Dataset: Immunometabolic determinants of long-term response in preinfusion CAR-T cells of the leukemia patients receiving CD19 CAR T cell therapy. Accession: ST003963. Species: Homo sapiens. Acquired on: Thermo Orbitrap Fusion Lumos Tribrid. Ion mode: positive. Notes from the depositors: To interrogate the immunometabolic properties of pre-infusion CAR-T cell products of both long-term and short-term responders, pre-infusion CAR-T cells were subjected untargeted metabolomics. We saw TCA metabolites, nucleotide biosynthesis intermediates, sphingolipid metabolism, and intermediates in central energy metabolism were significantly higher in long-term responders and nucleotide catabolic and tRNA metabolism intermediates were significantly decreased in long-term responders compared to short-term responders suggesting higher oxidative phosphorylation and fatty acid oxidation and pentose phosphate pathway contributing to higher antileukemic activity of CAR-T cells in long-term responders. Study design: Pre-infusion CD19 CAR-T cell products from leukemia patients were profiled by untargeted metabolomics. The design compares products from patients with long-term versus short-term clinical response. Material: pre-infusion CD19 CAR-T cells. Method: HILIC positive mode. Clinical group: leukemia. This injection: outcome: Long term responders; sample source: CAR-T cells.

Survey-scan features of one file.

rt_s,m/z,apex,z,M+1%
544,95.274,1.4e5,-,-
544,755.176,1.4e5,-,-
544,374.129,1.1e5,-,-
544,147.076,1.1e5,-,-
544,95.276,1.1e5,-,-
544,425.062,9.8e4,-,-
545,701.097,1.7e5,-,-
545,219.005,1.6e5,-,-
545,131.118,1.0e6,-,-
545,641.157,1.7e5,-,-
545,176.116,1.6e5,-,-
545,85.076,1.3e5,-,-
545,261.037,1.2e5,-,-
545,306.088,1.2e5,-,-
545,278.064,1.1e5,-,-
545,584.141,1.1e5,-,-
546,556.057,1.6e5,-,-
546,465.103,1.3e5,-,-
546,489.115,1.1e6,1,17
546,158.092,1.3e5,-,-
546,544.101,1.1e5,-,-
547,283.046,5.2e5,-,-
547,146.092,2.2e5,-,-
547,170.058,2.1e5,-,-
547,522.119,1.3e5,-,-
547,292.114,1.1e5,-,-
548,127.098,5.9e5,-,-
548,87.092,5.2e5,-,-
548,174.087,2.7e5,-,-
548,380.060,2.3e5,-,-
548,178.285,2.2e5,-,-
548,112.087,2.0e5,-,-
548,258.110,1.1e5,-,-
548,505.224,9.9e4,-,-
548,335.074,1.1e6,1,11
548,204.087,9.8e5,1,7
548,138.055,8.0e5,1,8
548,96.044,5.4e5,-,-
548,405.010,4.5e5,-,-
548,749.107,4.1e5,1,26
548,144.066,3.3e5,-,-
548,546.028,2.9e5,-,-
548,652.052,1.6e5,-,-
548,357.056,1.6e5,-,-
548,318.130,1.3e5,-,-
548,168.066,1.2e5,-,-
548,754.194,1.0e5,-,-
548,197.101,9.7e4,-,-
548,603.262,9.4e4,-,-
549,630.071,7.5e5,1,19
549,186.076,6.3e5,-,-
549,123.055,6.1e5,-,-
549,130.086,5.4e5,1,9
549,426.992,4.7e5,-,-
549,625.115,1.7e5,-,-
549,273.037,1.4e5,-,-
549,482.198,1.4e5,-,-
549,98.060,1.2e5,-,-
549,262.103,1.2e5,-,-
549,143.030,1.1e5,-,-
549,771.089,1.1e5,-,-
549,84.081,3.2e5,-,-
549,588.087,3.0e5,-,-
549,319.073,2.4e5,-,-
550,469.050,2.4e5,-,-
550,128.082,1.1e5,-,-
550,128.071,1.0e5,-,-
550,156.077,9.1e5,1,6
550,223.083,8.5e5,-,-
550,124.052,7.3e5,-,-
550,242.077,1.7e5,-,-
550,224.067,1.3e5,-,-
550,368.023,1.2e5,-,-
550,235.093,1.1e5,-,-
550,99.092,1.1e5,-,-
550,127.039,9.5e4,-,-
551,305.028,2.1e5,-,-
551,283.019,1.8e5,-,-
551,253.020,1.3e5,-,-
551,338.077,1.1e5,-,-
551,144.982,1.1e5,-,-
551,615.154,3.7e5,1,19
551,322.078,1.3e5,-,-
552,116.071,4.1e5,-,-
552,90.091,3.7e5,-,-
552,133.097,3.5e5,-,-
552,185.990,2.0e5,-,-
552,322.071,7.7e5,1,13
552,164.008,7.4e5,-,-
552,344.059,2.7e5,-,-
552,339.097,2.4e5,-,-
553,242.642,3.1e5,2,28
553,110.071,2.0e5,-,-
553,262.907,1.5e5,-,-
554,450.019,3.3e5,-,-
554,184.062,2.6e5,-,-
554,283.967,1.9e5,-,-
554,361.079,1.5e5,-,-
554,294.006,9.9e4,-,-
554,289.981,9.7e4,-,-
